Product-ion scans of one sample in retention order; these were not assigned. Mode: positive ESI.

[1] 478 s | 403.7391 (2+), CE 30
[87.044:130]
[89.060:1000]
[133.086:521]
[177.112:157]
[210.116:163]
[232.129:132]
[395.226:276]
[569.314:217]
[613.341:263]
[657.368:186]

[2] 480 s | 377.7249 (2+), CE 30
[59.050:228]
[73.029:205]
[87.044:363]
[89.060:1000]
[103.039:948]
[103.075:157]
[133.086:547]
[177.112:282]
[199.125:139]
[221.138:192]

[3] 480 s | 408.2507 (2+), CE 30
[73.029:147]
[87.044:748]
[89.060:1000]
[103.039:603]
[133.086:542]
[177.112:188]
[221.138:148]
[382.219:468]
[382.721:153]
[390.733:177]

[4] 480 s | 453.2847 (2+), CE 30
[68.557:67]
[73.029:132]
[87.044:1000]
[89.060:761]
[131.070:99]
[133.086:427]
[177.112:149]
[221.138:71]
[250.657:73]
[435.766:170]

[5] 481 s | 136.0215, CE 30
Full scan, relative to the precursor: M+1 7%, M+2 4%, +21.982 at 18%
[52.200:156]
[57.231:161]
[65.919:149]
[69.335:385]
[69.338:240]
[71.195:155]
[83.545:159]
[97.426:289]
[112.036:176]
[136.022:1000]

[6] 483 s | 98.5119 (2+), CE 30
[55.055:120]
[57.935:128]
[68.544:176]
[68.547:130]
[70.066:77]
[72.937:191]
[79.054:376]
[81.070:1000]
[87.004:159]
[113.964:116]

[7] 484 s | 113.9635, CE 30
[54.744:802]
[60.788:829]
[62.095:749]
[64.008:890]
[79.426:1000]
[81.834:784]
[94.910:924]
[95.520:815]

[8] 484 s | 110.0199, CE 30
[60.797:116]
[68.185:1000]
[75.271:113]
[79.636:114]
[87.126:123]
[97.424:491]

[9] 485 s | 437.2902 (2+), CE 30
[73.029:73]
[87.044:388]
[89.060:1000]
[103.039:333]
[131.070:65]
[133.086:538]
[177.112:174]
[221.138:60]
[811.487:82]
[828.520:129]

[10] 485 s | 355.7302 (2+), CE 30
[59.050:501]
[68.537:157]
[73.029:367]
[89.060:1000]
[117.091:198]
[133.086:630]
[177.112:364]
[199.125:185]
[221.138:228]
[339.237:220]

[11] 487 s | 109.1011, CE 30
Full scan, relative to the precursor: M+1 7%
[57.387:114]
[62.418:106]
[66.858:106]
[67.424:112]
[68.153:1000]
[77.335:105]
[97.425:563]
[100.736:107]

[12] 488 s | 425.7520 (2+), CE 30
[87.044:136]
[89.060:1000]
[133.086:523]
[177.112:180]
[232.129:151]
[417.240:246]
[569.314:164]
[613.340:249]
[657.365:200]
[701.393:141]

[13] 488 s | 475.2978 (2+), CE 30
[73.029:117]
[87.044:1000]
[89.060:754]
[131.070:120]
[133.086:469]
[177.112:167]
[221.138:76]
[228.644:65]
[457.779:148]
[458.294:71]

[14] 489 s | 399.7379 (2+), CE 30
[59.050:232]
[73.029:231]
[80.055:139]
[87.044:482]
[89.060:1000]
[103.039:956]
[133.086:565]
[147.065:145]
[177.112:265]
[221.138:177]

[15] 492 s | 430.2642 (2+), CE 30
[73.029:136]
[87.044:453]
[89.060:1000]
[103.039:604]
[133.086:565]
[177.112:211]
[221.138:177]
[404.232:110]
[413.238:175]
[421.751:100]

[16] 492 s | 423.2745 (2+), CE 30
[73.029:140]
[80.055:117]
[87.044:154]
[89.060:1000]
[133.086:565]
[177.112:217]
[221.138:146]
[406.248:287]
[406.750:121]
[414.761:104]

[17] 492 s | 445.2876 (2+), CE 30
[73.029:146]
[80.055:122]
[87.044:133]
[89.060:1000]
[133.086:576]
[177.112:224]
[221.138:160]
[428.261:269]
[428.763:116]
[436.775:140]

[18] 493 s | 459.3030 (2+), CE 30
[73.029:89]
[87.044:468]
[89.060:1000]
[103.039:332]
[131.070:67]
[133.086:565]
[177.112:175]
[221.138:61]
[855.512:101]
[872.544:128]

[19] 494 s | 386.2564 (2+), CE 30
[73.029:244]
[80.055:198]
[89.060:1000]
[133.086:553]
[177.112:259]
[193.049:343]
[199.125:169]
[221.138:208]
[340.209:338]
[369.231:252]

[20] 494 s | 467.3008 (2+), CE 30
[73.029:136]
[80.055:140]
[87.044:242]
[89.060:1000]
[103.039:110]
[133.086:595]
[177.112:218]
[221.139:155]
[428.262:182]
[436.775:114]

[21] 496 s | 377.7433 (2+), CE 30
[73.029:352]
[80.055:211]
[87.044:166]
[89.060:1000]
[102.067:198]
[133.086:570]
[155.099:132]
[177.112:458]
[199.125:318]
[221.138:246]

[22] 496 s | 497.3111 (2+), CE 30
[73.029:134]
[87.044:1000]
[89.060:715]
[102.067:68]
[131.070:89]
[133.086:404]
[177.112:148]
[228.644:97]
[479.790:141]
[480.293:65]

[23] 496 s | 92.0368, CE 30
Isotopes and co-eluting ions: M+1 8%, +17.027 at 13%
[52.019:253]
[53.857:225]
[62.548:212]
[68.588:1000]

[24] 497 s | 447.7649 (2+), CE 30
[89.060:1000]
[133.086:539]
[177.112:175]
[188.103:138]
[232.129:144]
[439.251:294]
[613.338:138]
[657.367:197]
[701.392:177]
[745.419:130]

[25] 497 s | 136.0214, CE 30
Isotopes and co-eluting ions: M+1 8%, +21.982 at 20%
[53.241:175]
[60.278:156]
[68.705:553]
[68.709:341]
[88.434:140]
[97.421:348]
[97.427:344]
[115.530:150]
[136.021:1000]

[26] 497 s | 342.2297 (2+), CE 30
[59.050:841]
[68.353:632]
[86.096:781]
[89.060:1000]
[103.075:859]
[132.102:796]
[133.086:550]
[133.101:273]
[193.122:325]
[324.217:712]

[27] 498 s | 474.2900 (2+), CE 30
[70.066:238]
[73.029:201]
[87.044:546]
[89.060:1000]
[103.039:653]
[131.070:137]
[133.086:597]
[177.112:199]
[221.138:137]
[229.155:401]

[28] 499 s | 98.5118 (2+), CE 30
[55.055:136]
[57.935:135]
[69.910:89]
[70.066:90]
[71.049:80]
[72.938:85]
[79.055:259]
[81.070:1000]
[90.948:74]
[113.963:91]

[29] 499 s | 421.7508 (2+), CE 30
[59.050:136]
[73.029:134]
[87.044:387]
[89.060:877]
[103.039:1000]
[103.075:117]
[133.086:512]
[147.065:94]
[177.112:191]
[221.138:137]

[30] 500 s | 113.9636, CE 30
[52.682:757]
[54.237:775]
[78.445:1000]
[79.328:858]
[81.289:984]
[107.583:883]

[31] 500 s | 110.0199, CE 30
[55.928:210]
[56.887:217]
[62.766:277]
[68.293:718]
[68.297:972]
[86.508:290]
[97.425:1000]

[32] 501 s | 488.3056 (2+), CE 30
[73.029:320]
[87.044:1000]
[89.060:937]
[101.060:743]
[103.039:581]
[131.070:186]
[133.086:594]
[177.112:190]
[471.281:286]
[488.313:187]

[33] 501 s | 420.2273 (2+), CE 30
[59.050:199]
[73.029:225]
[87.044:590]
[89.060:629]
[102.067:117]
[103.039:1000]
[103.075:161]
[131.070:112]
[133.086:434]
[177.112:177]

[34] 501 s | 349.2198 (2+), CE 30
[59.050:150]
[73.029:954]
[89.060:1000]
[117.054:432]
[133.086:635]
[177.112:245]
[199.125:128]
[221.139:149]
[318.196:385]
[318.697:110]

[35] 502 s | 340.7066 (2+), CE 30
[59.050:261]
[68.354:168]
[73.029:817]
[80.055:135]
[87.044:129]
[89.060:1000]
[102.067:114]
[117.054:426]
[133.086:571]
[177.112:269]

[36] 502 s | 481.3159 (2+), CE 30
[73.029:68]
[87.044:447]
[89.060:1000]
[103.039:386]
[133.086:561]
[177.112:206]
[472.808:73]
[899.535:91]
[916.564:173]
[917.567:73]

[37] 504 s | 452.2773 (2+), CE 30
[73.029:153]
[80.055:108]
[87.044:337]
[89.060:1000]
[103.039:763]
[133.086:608]
[177.112:209]
[221.138:132]
[435.251:115]
[443.764:144]

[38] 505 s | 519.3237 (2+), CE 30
[73.029:106]
[87.044:1000]
[89.060:801]
[131.070:115]
[133.086:491]
[177.112:196]
[250.657:71]
[492.796:71]
[501.806:114]
[502.317:84]

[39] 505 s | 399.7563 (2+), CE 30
[59.050:719]
[73.029:211]
[87.044:207]
[89.060:1000]
[117.091:345]
[129.054:219]
[133.086:607]
[147.065:185]
[177.112:211]
[383.263:387]

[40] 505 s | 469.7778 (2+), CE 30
[89.060:1000]
[133.086:630]
[177.112:214]
[210.116:179]
[232.129:229]
[461.264:272]
[461.766:148]
[657.366:190]
[701.392:226]
[745.417:188]

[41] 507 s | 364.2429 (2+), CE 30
[59.050:804]
[68.505:163]
[73.029:172]
[87.044:133]
[89.060:1000]
[103.075:690]
[133.086:432]
[147.102:173]
[177.112:178]
[355.730:134]

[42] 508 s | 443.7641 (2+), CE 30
[73.029:138]
[87.044:386]
[89.060:767]
[103.039:1000]
[103.075:123]
[131.070:100]
[133.086:443]
[147.065:93]
[177.112:181]
[221.138:121]

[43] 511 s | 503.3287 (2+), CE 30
[73.029:73]
[87.044:383]
[89.060:1000]
[103.039:299]
[131.070:89]
[133.086:580]
[177.112:185]
[494.820:91]
[943.573:91]
[960.591:158]

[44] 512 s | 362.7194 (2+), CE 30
[59.050:104]
[73.029:1000]
[80.055:92]
[87.044:107]
[89.060:992]
[117.054:200]
[133.086:566]
[177.112:297]
[221.138:144]
[340.209:144]

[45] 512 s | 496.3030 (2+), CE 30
[73.029:135]
[87.044:503]
[89.060:1000]
[103.039:698]
[131.070:103]
[133.086:600]
[177.112:205]
[221.138:155]
[470.271:111]
[478.785:161]

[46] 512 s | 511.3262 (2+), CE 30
[73.029:152]
[80.055:95]
[87.044:189]
[89.060:1000]
[102.067:88]
[133.086:582]
[177.112:212]
[221.138:145]
[472.288:142]
[480.800:166]

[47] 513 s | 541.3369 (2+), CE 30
[87.044:1000]
[89.060:693]
[131.070:93]
[133.086:517]
[177.112:164]
[221.138:74]
[228.644:93]
[250.657:86]
[523.819:168]
[524.322:72]

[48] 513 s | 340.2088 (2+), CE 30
[59.050:224]
[68.327:218]
[73.029:232]
[80.055:176]
[87.044:110]
[89.060:1000]
[102.067:143]
[131.070:95]
[133.086:608]
[177.111:228]

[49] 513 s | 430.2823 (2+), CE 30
[73.029:158]
[80.055:123]
[87.044:112]
[89.060:614]
[133.086:346]
[177.112:163]
[193.049:395]
[221.138:116]
[237.075:1000]
[243.151:86]

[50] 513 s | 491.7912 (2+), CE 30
[87.044:143]
[89.060:1000]
[133.086:567]
[177.112:187]
[188.103:141]
[232.130:147]
[483.278:249]
[701.393:181]
[745.419:197]
[789.443:180]

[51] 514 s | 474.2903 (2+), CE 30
[73.029:145]
[80.055:116]
[87.044:322]
[89.060:1000]
[102.067:109]
[103.039:813]
[133.086:637]
[177.112:229]
[221.138:119]
[465.777:164]

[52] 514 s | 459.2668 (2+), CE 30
[73.029:157]
[87.044:453]
[89.060:980]
[103.039:1000]
[103.075:115]
[130.086:96]
[131.070:108]
[133.086:622]
[147.065:126]
[177.112:160]

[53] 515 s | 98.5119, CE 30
[79.054:378]
[81.070:1000]

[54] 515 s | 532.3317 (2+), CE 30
[87.044:1000]
[89.060:919]
[101.060:582]
[103.039:533]
[131.070:163]
[133.086:510]
[177.112:217]
[478.264:177]
[515.307:273]
[532.327:324]

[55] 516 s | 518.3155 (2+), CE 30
[73.029:142]
[87.044:582]
[89.060:1000]
[103.039:640]
[131.070:83]
[133.086:573]
[147.065:101]
[177.112:203]
[221.138:122]
[509.804:102]

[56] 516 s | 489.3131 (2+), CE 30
[73.029:141]
[80.055:99]
[87.044:170]
[89.060:1000]
[102.067:88]
[133.086:624]
[177.112:223]
[221.138:150]
[472.287:156]
[480.801:167]

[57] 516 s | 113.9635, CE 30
[67.820:893]
[90.693:829]
[97.423:1000]

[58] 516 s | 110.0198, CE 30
[52.761:161]
[60.706:196]
[68.310:1000]
[73.960:162]
[84.779:197]
[97.420:414]
[97.427:611]

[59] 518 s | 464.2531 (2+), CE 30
[73.029:174]
[80.055:95]
[87.044:589]
[89.060:654]
[103.039:1000]
[103.075:111]
[131.070:124]
[133.086:410]
[147.065:102]
[177.112:184]

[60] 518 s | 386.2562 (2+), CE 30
[59.050:546]
[68.528:221]
[73.029:223]
[89.060:1000]
[103.075:619]
[133.086:535]
[147.102:220]
[177.112:220]
[221.139:156]
[377.742:240]

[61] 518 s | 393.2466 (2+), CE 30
[73.029:996]
[80.055:116]
[87.044:127]
[89.060:1000]
[102.067:118]
[133.086:582]
[150.027:115]
[177.112:169]
[362.222:448]
[362.724:149]

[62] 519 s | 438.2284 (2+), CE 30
[68.240:241]
[70.065:888]
[72.081:511]
[86.096:208]
[120.081:169]
[187.107:1000]
[231.060:120]
[330.129:172]
[477.196:126]
[576.264:126]

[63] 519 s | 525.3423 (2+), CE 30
[73.029:94]
[87.044:380]
[89.060:1000]
[103.039:272]
[131.070:98]
[133.086:621]
[177.112:219]
[516.832:85]
[1004.620:174]
[1005.626:89]

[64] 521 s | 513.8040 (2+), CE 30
[87.044:130]
[89.060:1000]
[133.086:631]
[177.112:220]
[210.116:137]
[232.129:180]
[505.291:223]
[745.419:155]
[789.444:188]
[833.472:157]

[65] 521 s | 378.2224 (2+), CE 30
[59.050:576]
[68.554:228]
[73.029:831]
[87.044:503]
[89.060:988]
[103.039:873]
[103.075:318]
[117.054:1000]
[133.086:679]
[177.112:286]

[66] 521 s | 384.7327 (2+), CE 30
[59.050:98]
[73.029:1000]
[80.055:108]
[87.044:124]
[89.060:990]
[117.054:158]
[133.086:544]
[177.112:227]
[221.138:118]
[362.222:117]

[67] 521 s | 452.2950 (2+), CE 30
[73.029:273]
[80.054:162]
[87.044:167]
[89.060:1000]
[102.067:142]
[133.086:630]
[177.112:255]
[221.138:203]
[243.151:160]
[406.247:145]

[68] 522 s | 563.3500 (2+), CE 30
[87.044:1000]
[89.060:799]
[131.070:108]
[133.086:514]
[177.112:192]
[221.138:69]
[228.644:89]
[250.658:93]
[545.831:126]
[563.350:69]

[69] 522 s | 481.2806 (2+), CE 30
[73.029:116]
[87.044:433]
[89.060:889]
[103.039:1000]
[103.075:110]
[131.070:111]
[133.086:512]
[147.065:93]
[177.112:204]
[221.138:79]

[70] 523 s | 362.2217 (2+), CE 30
[68.276:136]
[73.029:276]
[80.055:102]
[87.044:121]
[89.060:1000]
[102.067:119]
[124.080:83]
[133.086:601]
[177.112:249]
[199.125:86]

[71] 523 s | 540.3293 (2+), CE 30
[87.044:534]
[89.060:1000]
[103.039:643]
[131.070:93]
[133.086:566]
[147.065:110]
[177.112:217]
[221.138:104]
[229.651:106]
[522.810:106]

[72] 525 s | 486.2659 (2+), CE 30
[73.029:172]
[87.044:564]
[89.060:732]
[103.039:1000]
[103.075:131]
[131.070:138]
[133.086:505]
[147.065:120]
[177.112:188]
[221.138:102]

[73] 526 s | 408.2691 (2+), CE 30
[59.050:720]
[68.338:188]
[73.029:157]
[87.044:165]
[89.060:1000]
[103.075:753]
[133.086:552]
[147.102:259]
[177.112:185]
[399.756:272]

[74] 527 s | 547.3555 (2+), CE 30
[87.044:329]
[89.060:1000]
[103.039:158]
[133.086:592]
[177.112:225]
[221.138:82]
[538.843:126]
[547.358:103]
[1048.649:189]
[1049.650:79]

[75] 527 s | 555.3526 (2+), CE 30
[80.055:89]
[87.044:222]
[89.060:1000]
[102.067:79]
[133.086:645]
[177.112:221]
[221.138:86]
[516.314:94]
[524.827:185]
[525.328:79]

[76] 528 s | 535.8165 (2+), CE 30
[89.060:1000]
[133.086:620]
[177.112:226]
[210.115:134]
[232.129:132]
[527.304:207]
[745.417:139]
[789.442:179]
[833.470:153]
[877.495:138]

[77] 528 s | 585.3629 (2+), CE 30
[87.044:1000]
[89.060:763]
[131.070:113]
[133.086:545]
[177.112:184]
[221.138:98]
[228.642:92]
[250.655:104]
[567.844:104]
[585.366:104]

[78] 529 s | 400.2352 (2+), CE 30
[59.050:400]
[73.029:983]
[87.044:595]
[89.060:1000]
[103.039:579]
[117.054:659]
[133.086:511]
[177.111:151]
[369.210:228]
[382.717:190]

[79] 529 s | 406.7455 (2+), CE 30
[68.212:111]
[73.029:1000]
[80.055:129]
[87.044:138]
[89.060:954]
[117.054:161]
[133.086:604]
[177.112:230]
[221.139:151]
[384.235:118]

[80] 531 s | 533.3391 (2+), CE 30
[80.055:90]
[87.044:199]
[89.060:1000]
[102.067:88]
[133.086:644]
[177.112:235]
[221.138:145]
[516.313:104]
[524.827:206]
[525.329:85]

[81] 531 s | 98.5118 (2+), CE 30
[53.039:101]
[55.055:176]
[57.935:139]
[69.914:99]
[70.065:168]
[79.054:364]
[81.070:1000]
[87.004:229]
[113.963:129]
[136.251:96]

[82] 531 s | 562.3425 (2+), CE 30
[87.044:595]
[89.060:1000]
[103.039:648]
[133.086:661]
[147.065:120]
[177.112:213]
[221.138:137]
[251.664:113]
[544.823:132]
[562.342:156]

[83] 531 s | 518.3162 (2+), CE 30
[73.029:119]
[80.055:91]
[87.044:416]
[89.060:1000]
[103.039:933]
[131.070:100]
[133.086:665]
[177.112:207]
[221.138:142]
[509.803:189]

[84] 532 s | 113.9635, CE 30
[51.005:975]
[54.938:887]
[64.940:940]
[67.020:984]
[81.979:1000]

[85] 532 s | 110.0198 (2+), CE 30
[60.962:124]
[68.247:1000]
[69.434:130]
[69.550:134]
[97.223:135]
[97.422:379]
[97.428:260]
[101.461:123]
[199.585:130]
[212.974:126]

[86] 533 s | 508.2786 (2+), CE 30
[73.029:161]
[87.044:564]
[89.060:693]
[103.039:1000]
[103.075:91]
[131.070:115]
[133.086:433]
[147.065:98]
[177.112:206]
[221.138:90]

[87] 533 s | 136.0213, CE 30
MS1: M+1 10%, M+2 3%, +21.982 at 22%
[57.125:156]
[68.199:428]
[68.203:802]
[69.108:146]
[77.878:165]
[97.421:233]
[97.428:345]
[105.333:145]
[136.021:1000]

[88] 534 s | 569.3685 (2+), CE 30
[87.044:320]
[89.060:1000]
[103.039:173]
[133.086:683]
[177.112:245]
[221.138:104]
[560.856:157]
[569.371:153]
[1092.671:172]
[1093.669:73]

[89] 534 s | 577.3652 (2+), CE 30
[80.054:82]
[87.044:212]
[89.060:1000]
[102.067:88]
[133.086:684]
[177.112:277]
[221.138:118]
[229.651:76]
[546.840:145]
[568.852:82]

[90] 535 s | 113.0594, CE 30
[68.429:1000]
[74.117:194]
[83.331:190]
[97.423:530]
[97.429:263]

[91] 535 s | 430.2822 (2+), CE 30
[73.029:171]
[87.044:165]
[89.060:1000]
[103.075:728]
[133.086:551]
[147.101:203]
[177.112:153]
[221.138:152]
[412.283:228]
[421.770:227]

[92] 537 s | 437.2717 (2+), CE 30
[73.029:1000]
[80.055:87]
[87.044:158]
[89.060:976]
[133.086:505]
[177.112:210]
[221.138:137]
[406.248:221]
[406.749:88]
[414.762:101]

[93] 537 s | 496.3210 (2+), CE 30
[73.029:242]
[80.055:190]
[87.044:283]
[89.060:1000]
[102.067:153]
[133.086:737]
[177.112:267]
[221.138:239]
[229.652:140]
[251.665:143]

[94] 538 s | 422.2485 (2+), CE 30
[59.050:314]
[68.209:129]
[73.029:1000]
[87.044:412]
[89.060:906]
[103.039:576]
[117.054:516]
[133.086:423]
[177.112:218]
[391.224:121]

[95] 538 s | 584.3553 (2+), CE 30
[87.044:524]
[89.060:1000]
[103.039:645]
[131.070:114]
[133.086:672]
[147.065:117]
[177.112:196]
[229.652:114]
[566.837:140]
[584.356:188]

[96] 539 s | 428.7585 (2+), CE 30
[73.029:1000]
[80.055:110]
[87.044:165]
[89.060:999]
[102.067:81]
[117.054:113]
[133.086:522]
[177.112:248]
[199.125:89]
[221.138:121]

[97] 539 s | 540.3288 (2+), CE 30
[80.055:81]
[87.044:458]
[89.060:1000]
[103.039:954]
[131.070:126]
[133.086:655]
[147.065:119]
[177.112:232]
[221.138:108]
[531.816:143]

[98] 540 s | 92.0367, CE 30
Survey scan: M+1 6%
[52.019:264]
[68.579:1000]
[76.299:208]

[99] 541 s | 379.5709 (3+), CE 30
[80.055:244]
[87.044:121]
[89.060:1000]
[102.067:185]
[124.080:128]
[133.086:806]
[155.099:123]
[177.112:389]
[199.125:167]
[221.138:146]

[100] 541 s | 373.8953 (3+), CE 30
[80.055:284]
[87.044:143]
[89.060:1000]
[102.067:239]
[124.080:134]
[133.086:713]
[146.094:82]
[155.099:115]
[177.112:293]
[199.125:82]

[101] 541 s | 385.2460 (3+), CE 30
[80.055:178]
[87.044:185]
[89.060:1000]
[102.067:152]
[124.080:98]
[133.086:745]
[155.098:97]
[177.112:364]
[199.125:149]
[221.138:199]

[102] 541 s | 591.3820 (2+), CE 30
[87.044:245]
[89.060:1000]
[103.039:130]
[133.086:685]
[177.112:261]
[221.138:115]
[582.870:167]
[583.373:72]
[591.383:203]
[1136.700:153]

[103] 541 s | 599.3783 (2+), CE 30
[87.044:219]
[89.060:1000]
[102.067:80]
[133.086:672]
[177.112:254]
[221.138:131]
[229.651:87]
[251.664:89]
[568.852:122]
[590.866:157]

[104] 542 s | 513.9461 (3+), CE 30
[110.071:729]
[346.184:416]
[442.219:415]
[459.267:831]
[510.195:363]
[558.334:1000]
[657.267:608]
[657.402:843]
[770.341:648]
[883.429:454]

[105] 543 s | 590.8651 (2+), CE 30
[87.044:261]
[89.060:1000]
[102.067:69]
[103.039:138]
[131.070:56]
[133.086:689]
[177.112:269]
[199.125:82]
[221.138:168]
[243.151:75]

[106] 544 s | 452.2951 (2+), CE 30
[68.195:263]
[73.029:156]
[87.044:133]
[89.060:1000]
[102.067:98]
[103.075:651]
[133.086:591]
[147.101:241]
[177.112:191]
[443.784:230]

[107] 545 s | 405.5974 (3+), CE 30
[87.044:240]
[89.060:1000]
[102.067:211]
[117.054:73]
[124.080:60]
[133.086:660]
[155.099:69]
[177.112:337]
[199.125:137]
[221.138:171]

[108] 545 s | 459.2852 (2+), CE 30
[73.029:971]
[87.044:190]
[89.060:1000]
[102.067:95]
[117.054:93]
[133.086:637]
[177.112:243]
[221.138:144]
[428.261:179]
[436.774:150]

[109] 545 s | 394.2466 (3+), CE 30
[87.044:143]
[89.060:1000]
[102.067:215]
[124.080:101]
[133.086:753]
[155.099:153]
[177.112:389]
[199.125:174]
[221.138:183]
[283.175:66]

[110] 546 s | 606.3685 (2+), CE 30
[87.044:477]
[89.060:1000]
[103.039:702]
[131.070:123]
[133.086:648]
[177.112:238]
[221.138:146]
[588.851:184]
[597.855:127]
[606.370:245]

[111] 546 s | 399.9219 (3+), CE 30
[87.044:169]
[89.060:1000]
[102.067:179]
[124.081:99]
[133.086:747]
[155.099:82]
[177.112:408]
[199.125:158]
[221.138:211]
[243.152:85]

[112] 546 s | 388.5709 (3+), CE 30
[87.044:151]
[89.060:1000]
[102.067:238]
[124.080:152]
[133.086:730]
[146.094:81]
[155.099:145]
[177.112:345]
[199.125:88]
[221.138:88]

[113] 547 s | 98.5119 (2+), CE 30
[55.055:172]
[57.935:192]
[68.206:582]
[70.066:179]
[71.050:116]
[72.938:227]
[79.055:327]
[81.070:1000]
[113.964:107]
[131.974:100]

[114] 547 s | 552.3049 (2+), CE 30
[80.055:93]
[87.044:571]
[89.060:780]
[103.039:1000]
[103.075:103]
[131.070:130]
[133.086:518]
[147.065:113]
[177.112:236]
[221.139:102]

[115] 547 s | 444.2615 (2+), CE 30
[73.029:1000]
[87.044:542]
[89.060:867]
[103.039:533]
[103.075:100]
[117.054:457]
[133.086:503]
[177.112:171]
[221.138:100]
[413.235:119]

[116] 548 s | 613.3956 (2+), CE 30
[87.044:283]
[89.060:1000]
[103.039:154]
[131.070:68]
[133.086:735]
[177.112:235]
[221.138:116]
[604.881:148]
[613.396:216]
[1180.722:133]

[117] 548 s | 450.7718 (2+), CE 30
[73.029:1000]
[80.055:86]
[87.044:135]
[89.060:921]
[102.067:69]
[117.054:173]
[133.086:534]
[177.112:227]
[199.125:102]
[221.138:141]

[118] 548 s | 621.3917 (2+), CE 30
[87.044:234]
[89.060:1000]
[102.067:85]
[133.086:782]
[177.112:283]
[221.138:156]
[251.664:85]
[590.866:100]
[612.879:198]
[621.393:130]

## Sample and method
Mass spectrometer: Thermo Scientific Q Exactive Plus
